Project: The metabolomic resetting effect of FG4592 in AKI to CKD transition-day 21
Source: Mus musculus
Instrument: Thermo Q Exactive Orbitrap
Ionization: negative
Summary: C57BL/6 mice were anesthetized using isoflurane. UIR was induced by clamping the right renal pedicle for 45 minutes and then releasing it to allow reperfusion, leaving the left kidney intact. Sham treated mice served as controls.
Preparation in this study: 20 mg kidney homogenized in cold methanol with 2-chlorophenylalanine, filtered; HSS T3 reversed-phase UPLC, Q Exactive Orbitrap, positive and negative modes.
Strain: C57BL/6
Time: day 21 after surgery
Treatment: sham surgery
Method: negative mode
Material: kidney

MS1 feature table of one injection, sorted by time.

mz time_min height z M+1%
188.092 11.29 3.1e4 - -
435.167 11.30 6.4e4 - -
237.062 11.30 6.4e4 - -
412.238 11.30 6.3e4 - -
245.044 11.30 5.6e4 - -
210.066 11.30 5.6e4 - -
124.014 11.30 5.5e4 - -
430.978 11.30 5.4e4 - -
156.029 11.30 3.8e4 - -
178.025 11.30 3.5e4 - -
365.201 11.31 1.4e5 - -
322.180 11.31 1.2e5 - -
349.199 11.31 1.0e5 - -
622.258 11.31 8.4e4 - -
332.209 11.31 7.8e4 - -
185.081 11.31 6.5e4 - -
283.265 11.31 6.0e4 - -
128.070 11.31 4.6e4 - -
404.212 11.31 4.5e4 - -
145.086 11.31 3.8e4 - -
136.998 11.32 4.7e5 - -
148.043 11.32 3.9e5 - -
169.833 11.32 3.7e5 - -
132.899 11.32 3.7e5 - -
121.998 11.32 2.6e5 - -
150.888 11.32 2.3e5 - -
350.202 11.32 2.0e5 - -
161.913 11.32 1.0e5 - -
109.998 11.32 8.8e4 - -
386.202 11.32 8.2e4 - -
150.990 11.32 6.6e4 - -
225.113 11.32 6.3e4 - -
136.898 11.32 6.2e4 - -
125.899 11.32 5.5e4 - -
202.965 11.32 5.3e4 - -
162.076 11.32 5.1e4 - -
464.128 11.32 4.9e4 - -
302.640 11.32 4.0e4 - -
122.023 11.34 4.9e5 - -
115.919 11.34 4.8e5 - -
129.018 11.34 2.7e5 - -
444.244 11.34 1.8e5 1 25
301.130 11.34 4.5e4 - -
154.946 11.34 4.1e4 - -
162.030 11.34 3.9e4 - -
124.998 11.34 3.4e4 - -
181.050 11.35 2.7e5 - -
275.097 11.35 2.6e5 - -
424.239 11.35 2.3e5 - -
115.002 11.35 6.7e4 - -
308.079 11.35 6.3e4 - -
380.212 11.35 5.9e4 - -
238.913 11.35 4.4e4 - -
163.050 11.35 4.1e4 - -
178.087 11.35 4.0e4 - -
169.086 11.35 3.5e4 - -
194.082 11.35 3.4e4 - -
425.176 11.35 3.3e4 - -
83.024 11.35 3.2e4 - -
126.018 11.36 2.4e5 - -
425.259 11.36 1.5e5 - -
152.886 11.36 7.7e4 - -
290.141 11.36 4.6e4 - -
196.984 11.36 4.6e4 - -
206.082 11.36 3.6e4 - -
142.050 11.37 4.2e5 - -
191.034 11.37 2.8e5 - -
125.928 11.37 2.1e5 - -
190.014 11.37 7.1e4 - -
452.195 11.37 5.6e4 - -
291.089 11.37 5.4e4 - -
112.039 11.37 4.7e4 - -
115.943 11.37 4.5e4 - -
137.023 11.39 3.8e5 - -
118.898 11.39 1.4e5 - -
255.823 11.39 1.3e5 - -
333.023 11.39 1.2e5 - -
257.820 11.39 1.0e5 - -
213.879 11.39 1.0e5 - -
138.889 11.39 8.9e4 - -
95.024 11.39 8.5e4 - -
133.998 11.39 6.9e4 - -
499.203 11.39 6.0e4 - -
139.003 11.39 5.8e4 - -
168.066 11.39 5.7e4 - -
173.828 11.39 4.8e4 - -
132.056 11.39 4.1e4 - -
259.817 11.39 3.3e4 - -
189.030 11.39 3.2e4 - -
511.154 11.39 3.1e4 - -
197.807 11.40 6.7e5 - -
195.810 11.40 4.3e5 - -
148.043 11.40 3.9e5 - -
199.805 11.40 3.0e5 - -
338.090 11.40 2.6e5 - -
153.868 11.40 2.4e5 - -
321.100 11.40 2.0e5 - -
529.214 11.40 1.6e5 - -
155.865 11.40 1.5e5 - -
302.138 11.40 1.3e5 - -
